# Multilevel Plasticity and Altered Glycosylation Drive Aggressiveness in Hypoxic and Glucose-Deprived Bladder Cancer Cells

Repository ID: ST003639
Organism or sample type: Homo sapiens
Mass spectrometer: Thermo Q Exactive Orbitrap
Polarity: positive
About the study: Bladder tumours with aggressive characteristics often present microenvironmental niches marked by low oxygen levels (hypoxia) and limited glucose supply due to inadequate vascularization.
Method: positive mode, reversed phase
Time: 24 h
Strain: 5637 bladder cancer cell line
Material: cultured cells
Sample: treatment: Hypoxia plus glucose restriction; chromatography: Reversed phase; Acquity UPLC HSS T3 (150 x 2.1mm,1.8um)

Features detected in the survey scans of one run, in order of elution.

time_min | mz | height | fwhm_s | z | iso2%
5.17 | 149.1172 | 8.1e4 | 14 | - | -
5.17 | 109.0765 | 7.1e4 | 14 | - | -
5.19 | 113.9707 | 3.1e5 | 39 | - | -
5.19 | 224.0116 | 1.6e5 | 216 | - | -
5.19 | 179.1431 | 1.0e5 | 16 | - | -
5.19 | 179.0719 | 9.6e4 | 143 | - | -
5.19 | 134.0966 | 9.3e4 | 17 | - | -
5.19 | 110.0604 | 9.3e4 | 237 | - | -
5.21 | 154.9966 | 1.8e5 | 263 | - | -
5.21 | 204.0002 | 1.0e5 | 74 | - | -
5.23 | 110.0150 | 1.8e5 | 16 | - | -
5.23 | 182.9917 | 1.6e5 | 6 | - | -
5.23 | 240.0995 | 1.5e5 | 7 | - | -
5.23 | 83.0394 | 1.1e5 | 31 | - | -
5.23 | 97.5343 | 8.2e4 | 19 | - | -
5.25 | 113.9586 | 2.7e5 | 42 | - | -
5.25 | 136.0635 | 2.5e5 | 73 | - | -
5.25 | 110.0512 | 1.2e5 | 219 | - | -
5.25 | 108.0009 | 1.2e5 | 105 | - | -
5.25 | 193.1587 | 1.2e5 | 67 | - | -
5.25 | 197.1537 | 1.1e5 | 170 | - | -
5.25 | 512.4753 | 1.1e5 | 15 | - | -
5.27 | 242.2841 | 2.4e5 | 9 | - | -
5.27 | 266.1515 | 2.2e5 | 12 | - | -
5.27 | 143.1259 | 1.2e5 | 413 | - | -
5.27 | 163.9906 | 9.6e4 | 10 | - | -
5.27 | 126.0239 | 8.4e4 | 10 | - | -
5.30 | 214.2529 | 1.8e5 | 12 | - | -
5.30 | 102.0069 | 9.3e4 | 67 | - | -
5.30 | 99.0445 | 8.8e4 | 9 | - | -
5.30 | 182.9767 | 7.8e4 | 9 | - | -
5.31 | 181.1222 | 1.7e5 | 62 | - | -
5.31 | 182.9709 | 1.3e5 | 35 | - | -
5.31 | 258.8968 | 1.1e5 | 200 | - | -
5.31 | 140.0213 | 8.3e4 | 21 | - | -
5.34 | 115.9643 | 1.5e5 | 15 | - | -
5.34 | 211.1692 | 1.2e5 | 25 | - | -
5.34 | 148.4745 | 9.8e4 | 31 | - | -
5.34 | 117.9598 | 8.8e4 | 16 | - | -
5.34 | 165.0510 | 8.6e4 | 62 | - | -
5.34 | 89.0604 | 7.6e4 | 7 | - | -
5.34 | 98.5385 | 6.9e4 | 7 | - | -
5.36 | 239.1641 | 1.3e5 | 15 | - | -
5.36 | 185.1537 | 1.1e5 | 417 | - | -
5.36 | 109.0110 | 1.0e5 | 223 | - | -
5.36 | 129.1275 | 7.3e4 | 12 | - | -
5.38 | 141.0508 | 1.6e5 | 348 | - | -
5.38 | 136.0044 | 1.2e5 | 7 | - | -
5.40 | 167.1430 | 9.4e4 | 50 | - | -
5.40 | 183.1745 | 7.4e4 | 10 | - | -
5.42 | 478.2334 | 3.3e5 | 6 | - | -
5.42 | 302.1038 | 3.0e5 | 10 | - | -
5.42 | 317.5791 | 2.8e5 | 10 | - | -
5.42 | 261.1454 | 2.8e5 | 10 | - | -
5.42 | 446.2851 | 2.6e5 | 6 | - | -
5.42 | 539.2057 | 2.5e5 | 8 | - | -
5.42 | 309.5926 | 2.3e5 | 8 | - | -
5.42 | 269.6051 | 2.1e5 | 8 | - | -
5.42 | 678.8836 | 2.1e5 | 5 | - | -
5.42 | 269.1340 | 2.0e5 | 9 | - | -
5.42 | 280.6421 | 1.7e5 | 9 | - | -
5.42 | 329.7999 | 1.5e5 | 6 | - | -
5.42 | 317.0799 | 1.5e5 | 6 | - | -
5.42 | 493.6982 | 1.5e5 | 6 | - | -
5.42 | 289.0793 | 1.4e5 | 9 | - | -
5.42 | 184.0732 | 1.4e5 | 8 | - | -
5.42 | 229.0682 | 1.1e5 | 15 | - | -
5.42 | 484.2404 | 1.1e5 | 5 | - | -
5.42 | 557.1914 | 9.8e4 | 8 | - | -
5.42 | 294.1162 | 9.7e4 | 8 | - | -
5.44 | 324.4758 | 2.4e5 | 6 | - | -
5.44 | 452.2552 | 1.6e5 | 5 | - | -
5.44 | 508.2522 | 1.4e5 | 8 | - | -
5.44 | 312.0289 | 1.3e5 | 6 | - | -
5.44 | 340.5594 | 1.3e5 | 5 | - | -
5.44 | 640.1252 | 1.1e5 | 6 | - | -
5.44 | 297.5640 | 1.1e5 | 8 | - | -
5.44 | 277.5912 | 1.0e5 | 6 | - | -
5.46 | 348.5456 | 1.8e5 | 9 | - | -
5.46 | 83.5177 | 1.4e5 | 258 | - | -
5.46 | 247.1031 | 7.7e4 | 8 | - | -
5.46 | 183.1380 | 6.7e4 | 14 | - | -
5.48 | 83.0862 | 6.7e4 | 11 | - | -
5.50 | 127.0469 | 8.2e4 | 24 | - | -
5.50 | 237.1848 | 6.4e4 | 7 | - | -
5.52 | 90.0090 | 3.2e5 | 10 | - | -
5.52 | 207.1744 | 1.8e5 | 19 | - | -
5.52 | 115.9642 | 1.6e5 | 13 | - | -
5.55 | 179.0718 | 7.6e4 | 15 | - | -
5.56 | 110.0269 | 1.6e5 | 84 | - | -
5.56 | 113.9597 | 1.3e5 | 27 | - | -
5.56 | 83.0394 | 1.0e5 | 39 | - | -
5.56 | 158.9488 | 8.3e4 | 26 | - | -
5.56 | 211.1331 | 7.4e4 | 7 | - | -
5.56 | 128.9712 | 6.9e4 | 12 | - | -
5.58 | 168.9805 | 1.0e5 | 173 | - | -
5.61 | 255.1582 | 1.2e5 | 13 | - | -
5.61 | 166.0225 | 9.7e4 | 10 | - | -
5.61 | 147.0344 | 9.2e4 | 11 | - | -
5.61 | 249.9386 | 8.2e4 | 21 | - | -
